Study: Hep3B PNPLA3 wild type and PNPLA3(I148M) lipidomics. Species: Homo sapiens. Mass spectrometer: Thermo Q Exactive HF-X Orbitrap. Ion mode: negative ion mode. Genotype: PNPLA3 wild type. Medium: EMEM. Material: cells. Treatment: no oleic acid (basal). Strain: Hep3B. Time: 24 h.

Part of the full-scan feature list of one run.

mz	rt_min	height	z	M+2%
715.6133	6.21	7.5e4	1	-
760.5855	6.22	4.3e4	1	-
840.6221	6.25	5.4e4	1	-
793.6294	6.28	3.7e5	1	15
446.3765	6.28	8.1e4	1	-
839.6190	6.30	9.2e4	-	-
467.2141	6.33	7.1e4	1	-
581.2073	6.33	4.7e4	1	-
407.2477	6.44	6.2e4	1	-
327.2905	6.83	4.6e4	-	-
210.9688	6.86	4.8e4	-	-
494.3625	6.89	1.1e5	1	-
582.4141	6.92	9.7e4	1	-
839.4875	7.01	2.1e5	1	18
409.3112	7.04	8.0e4	-	-
520.9101	7.10	9.8e4	-	-
857.5733	7.11	5.5e4	-	-
582.8806	7.11	5.0e4	-	-
887.6190	7.11	4.1e4	-	-
815.4876	7.13	2.5e5	1	13
264.9344	7.13	7.9e4	-	-
300.9753	7.13	6.0e4	-	-
1043.0505	7.13	5.3e4	-	-
736.5855	7.14	1.3e5	-	-
715.6135	7.14	1.1e5	-	-
473.2827	7.14	7.0e4	-	-
399.1845	7.14	6.8e4	-	-
452.9227	7.14	6.5e4	-	-
1045.0668	7.14	5.3e4	-	-
773.6419	7.14	5.1e4	-	-
440.8890	7.14	4.4e4	-	-
588.8979	7.14	4.3e4	-	-
407.1690	7.14	4.3e4	-	-
250.9645	7.14	4.0e4	-	-
725.6420	7.16	3.8e5	1	-
839.6189	7.16	2.2e5	1	67
742.6323	7.16	2.0e5	1	12
811.5825	7.16	1.8e5	1	-
283.2643	7.16	1.6e5	1	-
316.9477	7.16	1.3e5	-	-
309.2800	7.16	1.3e5	-	-
446.9057	7.16	1.0e5	-	-
310.9311	7.16	1.0e5	-	-
514.8930	7.16	9.8e4	-	-
383.1897	7.16	7.7e4	1	-
304.9140	7.16	5.6e4	-	-
207.0883	7.16	5.3e4	-	-
738.5832	7.16	5.3e4	-	-
481.3321	7.16	5.2e4	-	-
576.8638	7.16	5.0e4	-	-
789.5289	7.16	4.4e4	-	-
378.9184	7.17	1.1e5	-	-
661.4396	7.17	7.7e4	-	-
368.9616	7.17	6.9e4	-	-
409.2051	7.17	4.8e4	-	-
661.3940	7.26	4.3e4	-	-
789.4723	7.28	7.7e4	1	-
593.4060	7.29	1.0e5	1	-
214.3831	7.32	5.1e4	-	-
662.4435	7.32	4.7e4	-	-
691.5037	7.40	6.6e4	1	-
242.9945	7.43	5.7e4	-	-
871.1847	7.44	5.1e4	-	-
1123.0388	7.46	4.5e4	-	-
296.8931	7.47	4.7e4	-	-
232.9863	7.49	1.9e5	-	-
329.0326	7.49	1.8e5	-	-
214.3810	7.49	1.3e5	-	-
1069.4650	7.49	1.1e5	1	-
737.5806	7.49	1.0e5	-	-
407.1688	7.49	1.0e5	-	-
1131.4349	7.49	6.0e4	-	-
248.8885	7.49	4.5e4	-	-
203.0597	7.49	4.3e4	-	-
735.5821	7.50	3.3e5	-	-
271.0159	7.50	3.0e5	-	-
811.5821	7.50	2.5e5	1	-
839.6188	7.50	2.4e5	1	84
212.9105	7.50	2.2e5	-	-
747.6172	7.50	1.8e5	1	-
829.5908	7.50	1.1e5	-	-
764.6074	7.50	8.9e4	-	-
473.2828	7.50	8.3e4	-	-
995.4591	7.50	8.0e4	-	-
1063.4457	7.50	6.6e4	1	-
760.5855	7.50	6.5e4	-	-
221.8784	7.50	6.4e4	-	-
791.6131	7.50	6.0e4	-	-
216.3806	7.50	5.8e4	-	-
758.5878	7.50	5.7e4	-	-
1733.0115	7.50	5.5e4	-	-
840.5403	7.50	5.2e4	-	-
216.5053	7.50	4.3e4	-	-
302.8302	7.50	4.1e4	-	-
821.6613	7.50	4.0e4	-	-
1001.4772	7.52	1.8e5	1	-
299.9189	7.52	1.0e5	-	-
691.4556	7.52	9.2e4	1	-
996.4626	7.52	8.3e4	-	-
743.5956	7.52	7.5e4	1	-
486.9969	7.52	6.3e4	-	-
773.6420	7.52	6.1e4	-	-
348.9541	7.52	5.9e4	-	-
1199.4204	7.52	4.9e4	-	-
265.1478	7.52	4.5e4	-	-
221.1542	7.52	4.5e4	-	-
727.6481	7.54	5.8e4	-	-
716.6162	7.54	5.0e4	-	-
229.9055	7.54	4.6e4	-	-
219.8783	7.55	9.9e4	-	-
271.2280	7.57	4.2e4	-	-
650.4406	7.58	1.1e5	1	-
429.3373	7.58	1.0e5	-	-
816.5398	7.58	4.9e4	-	-
562.3878	7.61	3.2e5	1	6
717.5192	7.61	2.0e5	1	-
859.4757	7.61	8.2e4	1	-
694.4669	7.63	1.3e5	1	-
927.4620	7.63	5.7e4	-	-
506.3616	7.64	6.3e4	-	-
210.9687	7.64	5.1e4	-	-
1045.0663	7.67	4.4e4	-	-
858.5485	7.69	6.1e4	-	-
1211.0302	7.69	4.0e4	-	-
717.4719	7.73	2.4e5	1	15
624.4248	7.73	6.9e4	-	-
248.9726	7.75	1.3e5	-	-
664.4355	7.80	5.4e4	1	-
843.5184	7.95	3.3e5	1	16
779.4837	8.08	5.0e4	1	-
776.4996	8.09	3.5e5	1	28
879.5032	8.11	7.7e4	1	-
705.5192	8.14	1.4e5	1	11
903.5584	8.17	4.6e4	-	-
901.5457	8.18	9.1e4	1	-
767.4878	8.23	9.8e4	1	-
837.5288	8.23	4.0e4	-	-
829.4878	8.24	2.2e5	1	11
866.5560	8.24	6.8e4	-	-
228.9054	8.26	3.7e5	-	-
842.5559	8.29	2.5e5	1	-
843.5183	8.30	3.8e5	1	19
763.5612	8.30	1.0e5	-	-
935.5059	8.30	5.0e4	1	-
779.4723	8.32	4.2e4	1	-
868.5703	8.33	8.5e4	1	-
744.4905	8.35	1.0e5	1	-
735.5307	8.36	5.6e4	1	-
754.5034	8.38	9.6e4	1	16
896.5454	8.38	9.6e4	1	22
778.5030	8.38	6.6e4	1	-
704.4514	8.38	4.1e4	1	-
731.4878	8.39	1.7e5	1	-
690.4508	8.39	8.1e4	-	-
708.4840	8.39	7.6e4	1	-
844.5669	8.39	6.0e4	-	-
764.5644	8.39	4.5e4	-	-
691.4557	8.44	9.3e4	1	-
791.4878	8.44	6.4e4	1	-
781.5251	8.44	4.8e4	-	-
1082.6488	8.44	4.2e4	1	-
443.3528	8.44	4.2e4	-	-
1137.6897	8.44	4.0e4	-	-
1269.7323	8.46	7.2e4	1	41
804.5192	8.47	4.8e4	-	-
731.5344	8.50	8.5e4	1	-
808.4922	8.50	4.7e4	1	-
520.3772	8.53	2.9e5	1	-
780.5187	8.53	1.1e5	-	-
864.5009	8.53	9.7e4	1	20
752.4870	8.53	4.8e4	-	-
779.4721	8.53	4.3e4	-	-
932.4887	8.53	4.0e4	1	-
678.4509	8.55	9.9e4	1	-
1040.6378	8.56	1.3e5	1	29
492.3823	8.56	7.9e4	-	-
355.3217	8.56	6.9e4	1	-
764.4992	8.56	5.9e4	-	-
945.2025	8.56	5.2e4	1	75
920.5959	8.58	6.7e4	1	-
780.4814	8.58	4.8e4	-	-
717.4718	8.59	2.5e5	1	-
761.5456	8.62	3.6e5	1	-
248.9725	8.64	1.1e5	-	-
222.8778	8.65	1.3e5	-	-
550.3878	8.65	6.0e4	-	-
872.5446	8.70	1.7e5	1	-
248.9724	8.70	1.4e5	-	-
1370.7788	8.70	8.3e4	1	-
693.4715	8.72	3.0e5	1	-
890.5171	8.72	1.1e5	1	-
522.3932	8.72	1.1e5	-	-
901.5454	8.72	9.3e4	1	-
762.5075	8.72	8.2e4	-	-
958.5035	8.72	7.5e4	-	-
280.9829	8.72	5.2e4	-	-
718.5745	8.75	1.5e5	-	-
220.8771	8.75	9.4e4	-	-
767.4878	8.75	4.6e4	-	-
227.9815	8.75	4.4e4	-	-
610.4456	8.76	2.1e5	-	-
929.4778	8.76	9.7e4	-	-
216.8792	8.76	7.5e4	-	-
239.0923	8.76	7.1e4	-	-
383.3533	8.76	6.5e4	-	-
594.4350	8.76	5.4e4	-	-
294.1792	8.76	4.2e4	-	-
861.4903	8.78	2.8e5	1	-
666.4507	8.78	1.5e5	1	-
294.9504	8.78	1.1e5	-	-
737.5793	8.78	8.6e4	-	-
691.5552	8.78	7.2e4	-	-
430.0691	8.78	6.6e4	-	-
660.4303	8.78	5.1e4	-	-
997.4624	8.78	5.1e4	-	-
202.9390	8.78	5.0e4	-	-
249.9636	8.79	2.2e5	1	-
842.5558	8.79	1.5e5	-	-
831.5095	8.79	1.1e5	1	-
845.5330	8.79	7.0e4	-	-
802.4641	8.81	2.4e5	1	-
784.4922	8.81	1.1e5	-	-
611.4489	8.81	9.1e4	-	-
264.9343	8.81	8.4e4	-	-
793.5906	8.81	6.9e4	-	-
1066.6527	8.82	2.8e5	1	19
807.5183	8.82	6.0e4	-	-
815.5613	8.84	2.4e5	1	-
842.6314	8.84	8.6e4	-	-
218.8775	8.84	6.5e4	-	-
204.9398	8.84	6.1e4	-	-
716.6152	8.84	5.2e4	-	-
749.6021	8.85	3.0e5	1	-
839.6185	8.85	2.0e5	-	-
898.5613	8.85	1.6e5	1	-
719.5724	8.85	9.4e4	-	-
1091.4677	8.85	9.4e4	-	-
811.5824	8.87	2.6e5	-	-
795.6357	8.87	2.1e5	-	-
214.3820	8.87	2.0e5	-	-
816.6075	8.87	1.6e5	-	-
474.2858	8.87	7.9e4	-	-
595.3250	8.87	7.1e4	-	-
773.6421	8.87	7.1e4	-	-
791.6134	8.87	6.8e4	-	-
1023.4798	8.88	2.1e5	1	-
821.5712	8.88	8.4e4	-	-
207.0882	8.88	7.4e4	-	-
302.8291	8.88	7.1e4	-	-
489.2778	8.88	5.5e4	-	-
212.9787	8.90	3.4e5	-	-
819.1006	8.90	1.2e5	-	-
1017.4631	8.90	1.1e5	1	-
1085.4508	8.90	9.5e4	-	-
826.3982	8.90	9.2e4	-	-
233.9303	8.90	8.6e4	-	-
812.7245	8.90	8.0e4	-	-
704.4516	8.90	6.9e4	-	-
242.9943	8.90	6.8e4	-	-
313.2383	8.90	6.7e4	-	-
950.4784	8.90	6.3e4	-	-
486.9969	8.90	5.5e4	-	-
226.9656	8.90	4.7e4	-	-
473.2824	8.91	2.7e5	-	-
1494.0537	8.91	8.4e4	1	-
862.5946	8.91	6.0e4	-	-
812.5857	8.93	1.6e5	-	-
407.1686	8.93	1.6e5	-	-
481.3322	8.93	1.4e5	-	-
757.5022	8.93	1.1e5	1	-
794.5531	8.93	9.6e4	-	-
204.8794	8.93	8.0e4	-	-
239.0923	8.93	7.0e4	-	-
743.4867	8.94	3.8e5	1	-
895.5495	8.94	2.4e5	1	-
681.6152	8.94	2.3e5	1	-
949.4747	8.94	2.2e5	-	-
1640.0422	8.94	2.1e5	1	62
829.5922	8.94	1.6e5	1	-
904.6012	8.94	1.5e5	-	-
840.6216	8.94	1.1e5	-	-
743.6343	8.94	9.0e4	-	-
204.8847	8.94	7.9e4	-	-
728.6037	8.94	7.7e4	-	-
904.4918	8.94	7.6e4	-	-
831.6474	8.94	7.5e4	-	-
483.4418	8.94	6.9e4	-	-
242.1759	8.94	6.8e4	-	-
297.1621	8.94	6.8e4	-	-
329.2334	8.94	6.2e4	-	-
215.1286	8.94	6.1e4	-	-
205.1306	8.94	5.2e4	-	-
861.5925	8.96	1.6e5	-	-
743.5950	8.96	1.4e5	1	-
797.6002	8.96	1.3e5	-	-
236.1051	8.96	1.2e5	-	-
922.5605	8.96	8.4e4	1	-
248.9676	8.96	7.5e4	-	-
871.5340	8.96	6.1e4	-	-
205.1353	8.96	5.0e4	-	-
787.5227	8.97	2.8e5	1	-
620.4509	8.97	2.7e5	1	-
552.4629	8.97	1.2e5	-	-
766.5239	8.97	1.1e5	1	-
221.1544	8.97	8.5e4	-	-
1153.4366	8.97	8.3e4	-	-
903.4796	8.97	6.2e4	-	-
229.1442	8.97	4.2e4	-	-
795.5881	8.99	2.8e5	1	-
857.5211	8.99	1.6e5	1	-
841.6273	8.99	1.5e5	1	-
236.9298	8.99	8.3e4	-	-
294.1793	8.99	7.4e4	-	-
210.8835	8.99	4.2e4	-	-
409.3110	8.99	4.2e4	-	-
710.4770	9.00	1.3e5	1	-
843.5041	9.00	1.1e5	-	-
760.5151	9.00	8.1e4	-	-
344.9790	9.00	7.9e4	-	-
269.2123	9.00	4.5e4	-	-
212.8813	9.00	4.2e4	-	-
211.0970	9.00	4.2e4	-	-
314.1123	9.02	5.3e4	-	-
288.1398	9.02	4.5e4	-	-
250.9646	9.02	4.2e4	-	-
1066.6531	9.03	6.1e4	-	-
378.9183	9.03	6.0e4	-	-
520.9107	9.03	4.0e4	-	-
1354.7845	9.05	1.8e5	1	41
842.5548	9.05	1.4e5	1	-
758.5430	9.06	6.3e4	1	-
218.8776	9.06	5.1e4	-	-
310.9309	9.06	5.0e4	-	-
813.4914	9.08	1.8e5	1	-
718.5748	9.08	7.9e4	-	-
221.8785	9.08	6.1e4	-	-
834.5106	9.08	5.9e4	-	-
275.0763	9.08	5.4e4	-	-
304.9138	9.08	4.9e4	-	-
881.4784	9.09	7.3e4	-	-
224.8800	9.09	6.1e4	-	-
210.9688	9.09	4.2e4	-	-
348.9542	9.09	4.1e4	-	-
701.5843	9.11	3.4e5	-	-
806.4979	9.13	3.2e5	1	-
730.4667	9.14	9.6e4	1	-
691.5554	9.16	5.7e4	-	-
229.1078	9.16	4.1e4	-	-
704.4668	9.17	3.7e5	1	12
749.5971	9.17	2.4e5	1	-
767.4873	9.17	1.9e5	1	-
858.4744	9.17	1.6e5	1	-
891.5202	9.17	6.1e4	-	-
703.5904	9.17	5.8e4	-	-
722.8444	9.17	4.0e4	-	-
792.5400	9.18	8.1e4	-	-
718.4678	9.18	7.0e4	-	-
808.5198	9.18	6.6e4	-	-
1219.6929	9.18	6.5e4	-	-
664.4832	9.18	5.7e4	-	-
719.5716	9.18	5.1e4	-	-
988.4299	9.18	4.6e4	-	-
359.0708	9.18	4.1e4	-	-
1423.0487	9.20	8.3e4	1	-
859.5288	9.20	5.3e4	-	-
863.5045	9.20	4.4e4	-	-
684.4613	9.20	4.3e4	-	-
783.5189	9.22	5.6e4	-	-
242.9944	9.22	4.8e4	-	-
792.4930	9.22	4.7e4	-	-
950.5161	9.22	4.0e4	-	-
663.4802	9.23	1.8e5	-	-
702.5874	9.23	1.7e5	-	-
784.5198	9.23	9.6e4	-	-
722.5729	9.23	9.4e4	-	-
875.5075	9.23	8.3e4	1	-
852.4560	9.23	8.3e4	1	-
682.6184	9.23	5.9e4	-	-
793.5426	9.23	5.6e4	-	-
943.4958	9.23	4.8e4	-	-
746.4765	9.23	4.4e4	-	-
271.2279	9.23	4.4e4	-	-
430.0690	9.23	4.3e4	-	-
926.4614	9.25	6.3e4	1	-
868.5700	9.25	5.5e4	-	-
845.5781	9.25	5.2e4	-	-
745.9177	9.25	4.8e4	-	-
737.5803	9.25	4.0e4	-	-
802.4643	9.26	1.6e5	1	-
794.5558	9.26	1.5e5	-	-
716.5323	9.26	1.4e5	1	-
215.1284	9.27	4.4e4	-	-
899.5646	9.29	2.0e5	1	-
634.4458	9.29	1.7e5	-	-
844.5697	9.29	6.5e4	-	-
250.9643	9.29	4.4e4	-	-
314.1120	9.29	4.4e4	-	-
226.9655	9.29	4.1e4	-	-
739.4880	9.29	4.0e4	-	-
657.4987	9.31	8.8e4	-	-
